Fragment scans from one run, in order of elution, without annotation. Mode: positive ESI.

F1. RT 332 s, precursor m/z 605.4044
[83.085,44]
[165.089,999]
[166.095,139]
[297.121,43]
[297.175,54]
[429.361,175]
[430.370,43]
[435.320,43]
[564.835,45]
[603.295,65]

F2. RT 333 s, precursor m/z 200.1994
[84.080,81]
[88.076,48]
[105.934,40]
[122.104,60]
[146.964,50]
[158.960,108]
[179.052,121]
[200.199,999]

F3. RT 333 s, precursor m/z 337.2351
[110.069,102]
[116.062,93]
[129.066,87]
[188.984,78]
[214.217,116]
[228.090,90]
[283.207,93]
[330.680,78]
[334.931,84]
[337.238,999]

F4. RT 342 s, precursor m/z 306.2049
[99.085,75]
[168.076,64]
[173.084,79]
[188.106,90]
[225.108,77]
[229.143,320]
[230.146,95]
[244.170,999]
[245.172,259]
[306.208,779]

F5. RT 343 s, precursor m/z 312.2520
[99.078,60]
[107.082,61]
[139.113,65]
[211.134,142]
[237.147,62]
[275.194,77]
[293.178,100]
[293.211,999]
[294.215,266]
[312.250,64]

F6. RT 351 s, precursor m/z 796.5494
[89.061,54]
[165.089,161]
[175.147,58]
[419.154,46]
[447.382,65]
[454.288,46]
[639.423,51]
[731.335,64]
[793.542,59]
[796.550,999]

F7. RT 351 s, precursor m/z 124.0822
[80.049,34]
[81.068,45]
[113.961,45]
[124.086,999]

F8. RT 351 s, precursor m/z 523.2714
[95.084,363]
[121.101,322]
[133.099,256]
[203.175,900]
[345.202,347]
[403.246,330]
[405.229,318]
[463.266,338]
[465.246,999]
[521.276,504]

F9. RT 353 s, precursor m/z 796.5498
[89.060,100]
[142.026,67]
[144.079,114]
[251.099,72]
[313.275,210]
[314.271,68]
[454.299,259]
[765.934,82]
[793.484,70]
[796.547,999]

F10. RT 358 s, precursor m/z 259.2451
[139.113,40]
[210.218,34]
[212.237,65]
[213.241,35]
[223.172,40]
[230.194,37]
[230.247,999]
[232.248,38]
[240.233,525]
[259.244,449]

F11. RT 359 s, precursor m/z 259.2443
[99.977,33]
[230.067,34]
[230.247,999]
[231.252,257]
[240.232,310]
[241.234,63]
[259.247,370]

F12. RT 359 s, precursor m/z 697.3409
[166.088,134]
[177.108,159]
[455.278,201]
[457.256,237]
[517.268,151]
[577.301,237]
[637.328,240]
[691.107,170]
[695.360,756]
[697.345,999]

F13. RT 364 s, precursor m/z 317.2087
[97.106,69]
[138.960,42]
[212.241,62]
[223.242,42]
[223.957,44]
[254.245,404]
[257.938,56]
[263.244,64]
[282.276,100]
[317.208,999]

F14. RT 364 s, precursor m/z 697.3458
[155.102,106]
[255.206,92]
[385.177,103]
[457.253,118]
[577.289,107]
[635.344,162]
[637.320,276]
[638.317,103]
[695.360,419]
[697.343,999]

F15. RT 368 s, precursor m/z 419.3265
[162.136,56]
[175.132,75]
[187.159,59]
[215.923,58]
[349.252,151]
[401.170,82]
[401.309,156]
[415.186,70]
[417.363,56]
[419.329,999]

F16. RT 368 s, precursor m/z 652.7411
[89.058,785]
[133.086,480]
[155.103,330]
[177.111,374]
[199.123,450]
[232.133,276]
[247.199,330]
[291.234,501]
[647.068,374]
[652.737,999]

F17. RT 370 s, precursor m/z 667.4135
[89.058,445]
[133.085,851]
[166.090,191]
[177.111,216]
[247.203,212]
[291.231,269]
[451.231,213]
[665.424,362]
[665.758,404]
[667.411,999]

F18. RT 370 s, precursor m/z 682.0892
[89.058,353]
[133.084,571]
[177.112,333]
[247.203,231]
[291.229,200]
[385.171,150]
[676.074,151]
[680.097,432]
[680.436,510]
[682.085,999]

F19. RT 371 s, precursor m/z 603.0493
[85.099,307]
[89.058,678]
[121.062,256]
[133.084,999]
[155.098,220]
[165.088,151]
[177.110,586]
[221.137,159]
[247.203,222]
[265.164,155]

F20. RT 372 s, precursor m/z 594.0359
[85.100,327]
[89.058,819]
[127.147,276]
[133.084,999]
[166.090,266]
[177.111,549]
[221.136,332]
[232.128,300]
[592.047,276]
[594.031,785]

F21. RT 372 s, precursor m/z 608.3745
[85.099,374]
[89.058,999]
[121.063,265]
[133.084,835]
[177.111,712]
[247.204,390]
[291.231,330]
[603.037,259]
[606.719,304]
[608.372,725]

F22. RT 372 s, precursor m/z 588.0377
[89.058,999]
[102.066,237]
[121.064,228]
[124.081,203]
[133.084,880]
[177.111,553]
[221.136,248]
[243.150,177]
[247.204,180]
[291.228,176]

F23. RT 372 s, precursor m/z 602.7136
[85.099,227]
[89.059,727]
[102.066,214]
[121.064,221]
[124.079,158]
[133.084,999]
[168.108,165]
[177.111,582]
[221.136,291]
[247.203,239]

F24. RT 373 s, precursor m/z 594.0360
[89.058,999]
[133.084,986]
[165.088,290]
[177.110,645]
[221.136,300]
[247.205,381]
[407.206,280]
[451.230,238]
[586.372,242]
[594.031,595]

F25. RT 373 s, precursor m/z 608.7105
[85.100,274]
[89.058,718]
[121.063,374]
[133.084,999]
[177.110,349]
[210.116,263]
[229.192,255]
[254.143,320]
[495.257,240]
[608.707,940]

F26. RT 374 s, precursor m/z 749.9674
[89.058,255]
[133.085,312]
[177.112,225]
[221.136,156]
[247.206,154]
[291.227,165]
[739.463,92]
[746.972,870]
[747.475,999]
[747.977,497]

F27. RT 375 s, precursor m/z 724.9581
[89.058,363]
[133.084,429]
[177.111,235]
[221.137,118]
[247.204,180]
[291.230,184]
[716.444,123]
[722.484,301]
[722.985,250]
[724.959,999]

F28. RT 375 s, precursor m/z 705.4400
[89.058,316]
[133.084,295]
[177.111,272]
[221.137,126]
[243.150,106]
[247.206,199]
[265.163,112]
[694.940,121]
[702.945,999]
[703.448,604]

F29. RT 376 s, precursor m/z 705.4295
[89.059,129]
[133.084,175]
[177.110,85]
[221.137,85]
[247.205,84]
[291.232,65]
[694.432,64]
[702.943,599]
[703.448,413]
[705.423,999]

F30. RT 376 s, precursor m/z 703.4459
[89.058,393]
[133.085,370]
[177.110,231]
[221.138,105]
[247.205,138]
[291.228,146]
[700.470,315]
[700.969,255]
[701.474,196]
[703.446,999]

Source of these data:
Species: Homo sapiens
Mass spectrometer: maXis impact HD
Study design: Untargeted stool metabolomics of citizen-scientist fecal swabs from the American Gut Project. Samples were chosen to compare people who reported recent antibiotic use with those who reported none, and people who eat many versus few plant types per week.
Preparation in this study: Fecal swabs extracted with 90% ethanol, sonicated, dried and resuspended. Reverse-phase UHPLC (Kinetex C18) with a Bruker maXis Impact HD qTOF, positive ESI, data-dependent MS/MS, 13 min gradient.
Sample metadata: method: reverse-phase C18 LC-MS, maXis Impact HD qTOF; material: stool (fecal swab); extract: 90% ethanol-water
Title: American Gut Phase 1 - Metabolomics
